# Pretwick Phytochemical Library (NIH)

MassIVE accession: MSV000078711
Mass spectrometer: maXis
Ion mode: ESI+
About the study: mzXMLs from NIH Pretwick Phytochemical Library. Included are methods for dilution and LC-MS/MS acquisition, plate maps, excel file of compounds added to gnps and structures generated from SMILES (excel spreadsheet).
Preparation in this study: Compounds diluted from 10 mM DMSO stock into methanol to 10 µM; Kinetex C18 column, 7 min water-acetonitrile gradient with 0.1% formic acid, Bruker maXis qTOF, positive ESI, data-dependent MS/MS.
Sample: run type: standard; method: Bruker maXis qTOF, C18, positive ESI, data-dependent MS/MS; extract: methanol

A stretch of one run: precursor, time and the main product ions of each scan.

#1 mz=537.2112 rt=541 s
128.9547 <710>
130.0645 <651>
141.0340 <681>
149.0705 <839>
203.9072 <637>
209.2276 <608>
213.1031 <622>
267.2761 <637>
282.2792 <565>
314.8407 <724>
330.2598 <710>
354.3379 <695>
355.2676 <622>
366.2184 <797>
369.2031 <999>
370.2514 <724>
371.2056 <666>
378.9686 <565>
397.3695 <724>
399.8570 <565>
400.2870 <695>
428.6787 <622>
445.6730 <768>
479.3227 <768>
481.2855 <710>
534.3381 <622>
534.8452 <666>
535.3395 <637>

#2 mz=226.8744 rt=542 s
125.9283 <383>
132.0650 <363>
144.0733 <111>
146.0893 <182>
168.0717 <575>
182.0868 <121>
183.0992 <474>
185.1017 <999>
193.0815 <464>
197.1043 <394>
198.1143 <222>
200.1252 <444>
208.1236 <333>
210.1139 <353>
213.1263 <444>
225.1407 <545>

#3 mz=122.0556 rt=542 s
106.0669 <831>
107.0745 <999>
107.8952 <302>
108.0779 <277>
120.0814 <327>

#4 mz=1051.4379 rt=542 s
537.3925 <999>
538.3958 <340>
539.3917 <100>
540.3870 <44>

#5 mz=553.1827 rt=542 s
129.9805 <208>
158.9715 <288>
261.7089 <270>
265.9567 <184>
281.0733 <153>
296.3268 <270>
297.3280 <221>
298.3484 <576>
299.3356 <184>
313.1872 <484>
338.0233 <172>
349.1718 <270>
369.2029 <178>
411.1346 <300>
427.2953 <215>
485.2275 <153>
519.2775 <270>
525.2905 <257>
535.5856 <141>
538.0619 <208>
544.9952 <123>
550.6285 <576>
550.7344 <227>
551.1409 <245>
551.3439 <398>
551.3755 <362>
551.4153 <423>
551.6252 <999>

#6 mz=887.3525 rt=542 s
129.9873 <526>
214.9695 <442>
226.9503 <736>
243.9424 <442>
274.1429 <505>
314.1877 <610>
337.1201 <442>
344.2098 <600>
371.1621 <999>
376.3308 <473>
405.2117 <494>
469.9440 <610>
537.3942 <473>
551.4026 <505>
585.3533 <484>
599.0257 <442>
619.7435 <536>
645.3862 <568>
664.4110 <873>
760.9529 <558>
775.5201 <736>
775.6436 <536>
776.5405 <673>
785.5413 <442>
821.6223 <463>
857.0666 <515>
884.5919 <789>
885.6166 <820>

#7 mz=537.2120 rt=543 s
95.0816 <203>
129.9866 <366>
161.0688 <231>
183.0443 <217>
226.9563 <199>
236.1934 <231>
265.9861 <235>
271.7066 <217>
321.2368 <199>
326.2035 <199>
331.4112 <240>
343.9626 <203>
369.2052 <999>
369.2796 <208>
370.2068 <307>
375.4629 <203>
382.1993 <199>
389.7928 <203>
401.1079 <226>
413.0418 <194>
452.4594 <226>
466.8086 <199>
480.0640 <213>
481.6526 <249>
508.2975 <217>
522.3119 <222>
527.8164 <203>
535.6920 <244>

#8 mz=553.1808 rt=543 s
139.0768 <282>
146.9374 <298>
156.0740 <138>
158.9659 <244>
186.0779 <159>
216.9204 <229>
226.9563 <133>
230.1245 <144>
261.1395 <271>
268.2631 <170>
298.3471 <643>
299.3530 <154>
309.8743 <165>
313.1812 <186>
314.1668 <202>
370.2134 <239>
477.8209 <181>
498.0384 <133>
504.3744 <154>
518.3440 <154>
549.1946 <229>
550.5294 <207>
550.6302 <829>
550.6974 <165>
551.2394 <138>
551.3739 <218>
551.4097 <207>
551.6234 <999>

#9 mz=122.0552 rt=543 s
106.0652 <999>
106.0939 <378>
107.0742 <962>

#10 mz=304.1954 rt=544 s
190.2385 <486>
202.0840 <280>
212.2345 <710>
213.0654 <112>
213.2375 <999>
227.1182 <290>
274.1364 <579>
304.1968 <215>

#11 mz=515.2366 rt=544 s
101.0888 <267>
102.0516 <335>
115.0202 <835>
116.0892 <75>
117.0140 <287>
119.0152 <260>
142.0879 <335>
143.0153 <999>
143.0741 <205>
145.0209 <308>
145.1096 <164>
161.0359 <198>
174.9316 <150>
184.8826 <178>
201.0442 <150>
226.9473 <240>
251.0404 <246>
284.2792 <274>
320.8517 <301>
341.3763 <226>
344.9748 <171>
356.2814 <253>
381.3127 <308>
429.3304 <253>
430.3413 <370>
435.3225 <280>
513.3799 <370>
513.4055 <452>

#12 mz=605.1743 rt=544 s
129.9906 <41>
226.9533 <41>
265.9745 <47>
433.2155 <44>
537.3907 <999>
538.4006 <341>
539.3935 <65>
540.4055 <50>
563.2837 <42>
603.4063 <101>

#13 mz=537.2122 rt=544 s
125.1150 <152>
135.1644 <156>
158.9571 <176>
163.0202 <159>
200.9603 <179>
207.7715 <149>
328.2353 <159>
339.1638 <163>
342.9644 <203>
369.2075 <999>
369.3690 <163>
370.1933 <278>
370.2255 <234>
371.2007 <295>
387.3502 <210>
394.2709 <173>
410.8823 <176>
423.8525 <169>
426.0393 <163>
426.7544 <159>
450.2413 <166>
484.2657 <190>
521.4137 <176>
523.8251 <152>
524.1901 <169>
526.5024 <163>
535.2841 <193>
535.4177 <369>

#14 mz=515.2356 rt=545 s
97.9148 <221>
105.0045 <114>
105.9980 <166>
107.9680 <162>
113.1217 <162>
115.0224 <328>
116.0167 <184>
119.0222 <151>
120.0187 <129>
128.8242 <92>
128.9530 <192>
129.9947 <206>
133.0345 <107>
133.9777 <140>
135.0303 <188>
143.0172 <999>
145.0071 <122>
158.9571 <151>
161.0203 <206>
226.9438 <129>
243.9404 <92>
256.1696 <125>
283.2711 <170>
327.2300 <122>
403.4807 <195>
513.3960 <103>
513.4095 <100>

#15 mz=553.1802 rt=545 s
156.0895 <238>
199.1362 <292>
216.9330 <269>
263.1933 <215>
298.3424 <515>
299.3507 <108>
313.1732 <461>
313.1891 <177>
313.2163 <438>
315.9520 <177>
326.3701 <261>
353.2763 <338>
382.3992 <446>
397.4467 <261>
401.7595 <146>
401.9749 <184>
439.9708 <307>
463.7881 <315>
482.2619 <223>
504.3764 <69>
509.3231 <246>
548.2876 <115>
550.6279 <999>
551.2556 <254>
551.3738 <860>
551.4425 <184>
551.5173 <307>
551.6365 <530>

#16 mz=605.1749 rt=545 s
537.3947 <999>
538.3989 <238>
539.4002 <105>
540.4062 <74>
603.4303 <54>

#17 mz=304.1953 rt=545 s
122.0748 <338>
126.9673 <255>
133.9639 <172>
150.8137 <331>
152.9796 <55>
154.1042 <324>
212.2382 <999>
213.2436 <310>
214.2328 <207>
217.0972 <255>
253.0383 <179>
257.1006 <282>
271.0421 <386>
290.1323 <276>

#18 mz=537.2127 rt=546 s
369.2083 <999>
370.2111 <414>

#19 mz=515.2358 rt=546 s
96.0507 <117>
102.8839 <74>
105.0023 <88>
111.9139 <52>
115.0212 <514>
116.0530 <104>
119.0111 <88>
124.0906 <92>
133.0274 <129>
143.0161 <999>
144.0189 <104>
145.0191 <133>
155.1037 <88>
158.9669 <101>
161.0347 <81>
417.2276 <110>
513.3915 <65>

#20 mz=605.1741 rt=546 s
226.9538 <44>
537.3939 <999>
538.3939 <305>
539.3945 <141>
603.4141 <51>

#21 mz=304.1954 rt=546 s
115.1350 <81>
122.0988 <190>
212.2387 <999>
261.1336 <138>
275.1496 <157>
288.1688 <128>
290.1826 <181>
292.1966 <147>

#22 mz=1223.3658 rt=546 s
240.9579 <79>
242.9556 <80>
355.0763 <42>
409.1444 <198>
410.1525 <88>
411.1404 <72>
577.3345 <999>
578.3341 <327>
579.3314 <433>
580.3347 <115>
581.3348 <60>
709.3812 <225>
710.3794 <144>
711.3820 <156>
712.3810 <53>

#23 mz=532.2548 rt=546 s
105.0011 <299>
115.0176 <291>
133.0254 <291>
140.1448 <275>
143.0171 <999>
144.0196 <629>
145.0081 <378>
161.0255 <275>
161.8911 <393>
187.1006 <362>
350.2149 <205>
381.7916 <291>
465.1813 <354>
482.3528 <197>
483.3762 <322>
487.3077 <283>
518.3950 <354>
528.9659 <260>
529.3773 <275>
530.3924 <488>

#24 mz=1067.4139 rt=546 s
122.8411 <53>
263.1913 <84>
312.1810 <60>
312.9868 <58>
313.1800 <229>
314.1906 <69>
316.1784 <60>
348.9460 <59>
413.3421 <71>
490.7289 <56>
507.1049 <64>
537.3951 <566>
538.4006 <231>
539.4091 <71>
539.4354 <75>
548.6735 <73>
550.9602 <56>
551.4064 <209>
552.4011 <81>
552.4223 <93>
553.3724 <999>
554.2988 <59>
554.3734 <379>
555.3725 <170>
556.3732 <84>
556.4217 <55>
657.8707 <54>
1063.8873 <54>

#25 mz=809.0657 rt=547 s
129.9877 <94>
144.9565 <96>
145.9647 <87>
151.1142 <106>
158.9638 <999>
162.9894 <83>
179.9798 <96>
184.8911 <106>
187.1114 <87>
196.0807 <119>
197.9272 <96>
226.9543 <797>
227.9497 <92>
252.8733 <101>
294.9348 <85>
347.1971 <83>
393.2016 <83>
394.4679 <80>
402.8406 <101>
485.3253 <85>
511.9802 <78>
537.3926 <441>
538.3936 <289>
539.3909 <179>
540.3895 <87>
567.2996 <85>
738.5117 <80>
806.3637 <83>

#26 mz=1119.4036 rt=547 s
226.9516 <42>
471.1038 <44>
473.1048 <55>
537.3950 <999>
538.3974 <482>
539.3956 <104>

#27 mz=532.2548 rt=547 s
103.0193 <187>
104.9991 <175>
115.0241 <150>
116.0466 <171>
116.1324 <208>
117.0178 <216>
123.1203 <266>
133.0294 <358>
143.0173 <999>
144.0175 <533>
144.0379 <175>
144.9255 <162>
145.0118 <183>
161.0288 <200>
163.0201 <196>
184.0641 <187>
251.1326 <150>
314.1960 <154>
342.2641 <150>
343.2738 <200>
362.9098 <175>
363.2777 <208>
395.6826 <179>
426.7211 <142>
471.3706 <166>
487.3052 <142>
499.2576 <146>
530.4321 <137>

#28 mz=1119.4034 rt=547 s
471.1029 <41>
473.1013 <49>
537.3940 <999>
538.3975 <321>
539.3940 <117>

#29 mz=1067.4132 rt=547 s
216.9205 <43>
226.9523 <45>
259.9227 <44>
281.9927 <50>
284.9113 <48>
313.1794 <235>
314.1805 <46>
314.2115 <48>
354.1631 <43>
369.2042 <57>
434.2531 <46>
446.3093 <46>
475.2502 <52>
483.1272 <53>
537.3937 <138>
538.3951 <89>
539.4016 <61>
551.4119 <179>
552.4116 <138>
553.3702 <999>
554.3890 <365>
554.6012 <43>
555.3647 <189>
556.3800 <61>
688.4446 <51>
786.7719 <47>
865.4747 <43>
871.5689 <54>

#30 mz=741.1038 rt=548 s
158.9636 <999>
160.9708 <185>
182.1546 <181>
216.0981 <207>
226.9529 <670>
227.0979 <164>
227.1999 <143>
248.1421 <143>
265.9623 <164>
269.9518 <169>
270.9960 <185>
275.1796 <236>
281.1077 <181>
373.1805 <261>
409.1973 <211>
411.1361 <152>
537.3952 <316>
538.4055 <287>
539.3666 <143>
541.6848 <156>
564.9134 <185>
579.3519 <131>
585.3843 <135>
660.4773 <152>
737.5276 <160>
738.4908 <143>
739.4509 <152>
739.5148 <160>

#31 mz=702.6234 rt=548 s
154.9155 <76>
158.9638 <645>
173.7836 <119>
180.8247 <79>
191.0222 <89>
225.1018 <139>
226.9527 <999>
227.9625 <99>
287.1395 <116>
294.9385 <308>
322.1588 <99>
362.9300 <155>
425.2997 <122>
429.2615 <93>
461.2506 <142>
537.3752 <79>
538.3963 <136>
565.1452 <86>
644.6303 <86>
648.4503 <106>
665.4840 <99>
668.4086 <149>
671.3706 <152>
684.3977 <99>
699.3541 <116>
699.5068 <159>
699.5489 <79>
700.4651 <112>

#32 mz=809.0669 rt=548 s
108.8839 <313>
129.9832 <215>
138.0137 <163>
139.9753 <191>
150.1299 <159>
158.9658 <999>
184.8940 <331>
194.9927 <173>
215.1395 <280>
225.0421 <177>
226.9512 <943>
227.9405 <233>
265.9667 <215>
291.1906 <159>
295.1505 <252>
295.2017 <243>
330.8834 <205>
331.1912 <233>
483.2366 <177>
537.3924 <752>
537.4777 <168>
538.4031 <364>
540.4117 <182>
541.3930 <173>
605.6661 <205>
733.3209 <191>
805.5056 <201>
806.9636 <187>

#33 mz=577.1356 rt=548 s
143.0722 <130>
150.9455 <195>
152.9622 <112>
168.9391 <199>
170.9434 <138>
186.9548 <174>
188.9498 <123>
196.9552 <119>
222.9516 <195>
224.9704 <138>
240.9616 <999>
242.9608 <615>
243.9650 <174>
266.1038 <174>
267.9612 <159>
318.2554 <141>
371.1571 <192>
372.1650 <134>
391.1218 <148>
408.9557 <148>
409.1505 <604>
410.1344 <130>
411.1482 <319>
412.1779 <148>
476.0923 <119>
489.3547 <152>
546.3641 <166>
562.7725 <156>

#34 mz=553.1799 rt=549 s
102.0680 <135>
127.0321 <392>
213.0224 <251>
226.9479 <313>
233.9754 <221>
266.8411 <159>
296.3174 <300>
298.3470 <313>
299.3296 <98>
299.3572 <233>
301.0676 <92>
313.1762 <643>
314.1853 <172>
407.3874 <276>
416.1836 <98>
463.3246 <208>
465.2328 <251>
516.7922 <190>
550.1945 <147>
550.6251 <968>
550.6942 <184>
551.2687 <215>
551.3368 <190>
551.3702 <227>
551.4147 <165>
551.6312 <999>

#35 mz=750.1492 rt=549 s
655.3102 <43>
693.3498 <235>
694.3490 <76>
695.3486 <110>
696.3565 <61>
709.3779 <999>
710.3818 <533>
711.3784 <548>
712.3817 <229>
713.3950 <43>

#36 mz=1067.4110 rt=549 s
313.1807 <200>
537.3951 <142>
538.4004 <86>
539.3975 <57>
540.3817 <41>
551.4081 <136>
552.4131 <144>
553.3730 <999>
554.3716 <283>
555.3651 <100>
556.3690 <67>

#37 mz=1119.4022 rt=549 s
537.3943 <999>
538.3964 <344>
539.3941 <111>

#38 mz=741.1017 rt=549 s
124.9545 <131>
158.9669 <692>
160.9555 <135>
184.0937 <135>
226.9504 <999>
226.9809 <201>
228.0916 <197>
241.9608 <160>
264.9264 <123>
265.9675 <274>
288.1149 <139>
342.0136 <143>
362.9058 <123>
373.2880 <156>
401.9384 <135>
403.2043 <139>
445.7963 <209>
491.2495 <139>
537.3954 <516>
539.4125 <164>
539.6621 <119>
606.3860 <139>
642.4186 <168>
671.6075 <164>
679.3458 <135>
737.4842 <115>
737.6656 <131>
738.4910 <303>

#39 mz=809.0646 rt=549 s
149.9543 <111>
156.0620 <108>
158.9634 <627>
159.9698 <120>
160.9718 <161>
195.0121 <135>
197.9693 <114>
226.9516 <999>
227.9564 <149>
296.1872 <120>
298.1463 <103>
299.1403 <105>
401.9424 <129>
536.7025 <97>
537.3956 <961>
538.3974 <363>
539.3779 <114>
541.4047 <117>
591.3365 <103>
663.2214 <105>
723.5443 <111>
737.4980 <114>
737.6061 <123>
739.4938 <114>
784.1498 <111>
807.0762 <114>
807.4099 <103>
807.4777 <117>

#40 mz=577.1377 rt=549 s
122.9294 <270>
126.9290 <218>
131.9282 <173>
133.9245 <193>
168.9401 <326>
170.9381 <145>
186.9598 <197>
196.9513 <157>
222.9436 <137>
226.9539 <153>
240.9587 <999>
241.9453 <145>
241.9656 <157>
242.9568 <350>
282.2633 <145>
294.9349 <169>
371.1608 <117>
390.4660 <153>
409.1424 <568>
410.1544 <129>
411.1408 <483>
412.1454 <117>
458.1938 <137>
500.9620 <125>
540.3142 <137>
574.3897 <125>
575.3724 <218>
575.4050 <133>

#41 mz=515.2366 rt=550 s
105.0006 <155>
106.0057 <44>
115.0204 <175>
115.0386 <61>
117.0184 <50>
120.0225 <43>
126.1092 <55>
133.0296 <114>
134.0357 <48>
143.0168 <999>
143.0764 <45>
144.0151 <43>
145.0128 <44>
161.0267 <125>
241.0414 <42>
245.9514 <70>
282.2658 <50>
347.2517 <51>
371.2248 <41>

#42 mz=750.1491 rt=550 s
251.0812 <53>
489.1738 <66>
631.4221 <107>
653.3173 <49>
654.3231 <45>
693.3499 <162>
694.3449 <92>
695.3380 <113>
696.3491 <97>
709.3741 <999>
710.3811 <608>
711.3794 <562>
712.3789 <240>

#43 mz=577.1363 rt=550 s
113.9631 <103>
125.0743 <81>
125.9394 <124>
168.9367 <130>
185.8580 <115>
186.9484 <362>
187.9476 <75>
188.9531 <109>
193.1122 <136>
222.9459 <344>
224.9490 <112>
240.9597 <999>
241.9538 <91>
242.9561 <706>
243.9562 <142>
273.8957 <115>
274.9706 <175>
282.2892 <103>
366.2183 <145>
373.1599 <133>
409.1451 <410>
410.0819 <115>
410.1423 <127>
411.1388 <229>
412.1319 <118>
570.1077 <118>
575.3876 <196>
575.4807 <78>

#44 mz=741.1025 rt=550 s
128.8620 <220>
129.9850 <346>
158.9638 <999>
159.9696 <176>
195.0170 <209>
195.0698 <214>
197.9827 <198>
225.1099 <258>
226.9518 <664>
228.1270 <263>
228.9544 <176>
242.9610 <318>
268.8924 <170>
330.2380 <170>
473.0729 <214>
537.3994 <533>
538.1865 <225>
538.3804 <258>
538.4682 <241>
635.3736 <176>
658.4662 <209>
670.3886 <285>
701.2423 <181>
737.3443 <176>
737.4987 <203>
737.9065 <241>
738.4526 <203>
738.5123 <296>

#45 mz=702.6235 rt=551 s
158.9619 <393>
185.1180 <181>
190.1203 <128>
226.9509 <999>
227.9497 <137>
253.2050 <177>
283.2564 <155>
294.9374 <141>
312.2926 <159>
362.9287 <225>
362.9391 <424>
364.9245 <110>
371.1711 <133>
436.9598 <141>
479.2616 <146>
494.7168 <141>
567.1219 <155>
577.3394 <186>
592.3755 <119>
632.3671 <159>
633.5538 <150>
664.4294 <199>
670.3783 <190>
699.0042 <150>
699.3146 <172>
699.8832 <225>
699.9938 <195>
700.5204 <124>

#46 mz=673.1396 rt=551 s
158.1544 <55>
206.8994 <73>
213.0711 <65>
244.1227 <57>
253.9751 <64>
254.2416 <44>
359.6778 <51>
369.2028 <63>
394.4390 <46>
418.8745 <42>
530.3339 <47>
536.1154 <42>
537.0974 <42>
537.2850 <64>
537.3881 <999>
537.4619 <43>
538.3956 <159>
538.9117 <48>
539.3909 <57>
572.3243 <51>
640.9393 <46>
660.5157 <48>
669.4369 <108>
669.4979 <51>
670.3759 <63>
670.4659 <47>
670.6566 <43>
670.9195 <53>

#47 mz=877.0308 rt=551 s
109.0996 <176>
143.0121 <169>
158.9653 <872>
159.9793 <169>
184.8933 <208>
216.1003 <152>
225.0174 <134>
226.9507 <999>
227.0761 <141>
227.1618 <120>
227.9587 <410>
265.9567 <155>
335.0367 <134>
361.2232 <173>
366.1522 <166>
412.0471 <127>
469.8059 <124>
471.1096 <127>
537.3956 <247>
538.3790 <194>
556.8512 <148>
787.7294 <124>
810.0278 <127>
810.6907 <127>
815.5941 <138>
842.8623 <145>
844.0877 <124>
855.3544 <131>

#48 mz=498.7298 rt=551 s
158.7984 <354>
158.9641 <999>
164.9232 <315>
172.1105 <252>
193.0874 <307>
226.9391 <700>
255.2391 <315>
267.0386 <268>
285.0278 <157>
292.7914 <228>
345.2370 <354>
352.1010 <362>
353.1961 <220>
371.1519 <173>
418.1782 <142>
430.2171 <268>
436.1905 <260>
495.5627 <126>
496.3871 <370>

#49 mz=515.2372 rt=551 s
105.0025 <158>
106.9939 <49>
115.0227 <300>
133.0313 <128>
143.0163 <999>
144.0215 <86>
161.0287 <67>

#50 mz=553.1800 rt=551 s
133.0830 <371>
158.9742 <608>
159.0370 <258>
175.2240 <175>
184.9748 <391>
229.0481 <288>
255.2299 <340>
273.2345 <546>
298.3397 <639>
308.2300 <196>
313.1810 <989>
314.1796 <453>
315.1732 <288>
325.3775 <247>
349.1016 <402>
384.2138 <505>
403.2316 <371>
491.5045 <360>
507.2709 <381>
518.3308 <402>
527.9769 <525>
528.2696 <474>
528.9468 <618>
546.6281 <433>
550.6263 <999>
551.3759 <247>
551.4131 <679>
551.6312 <587>

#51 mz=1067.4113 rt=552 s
313.1800 <286>
314.1769 <47>
537.3918 <54>
551.4108 <79>
553.3698 <999>
554.3723 <341>
555.3711 <216>
556.3633 <44>
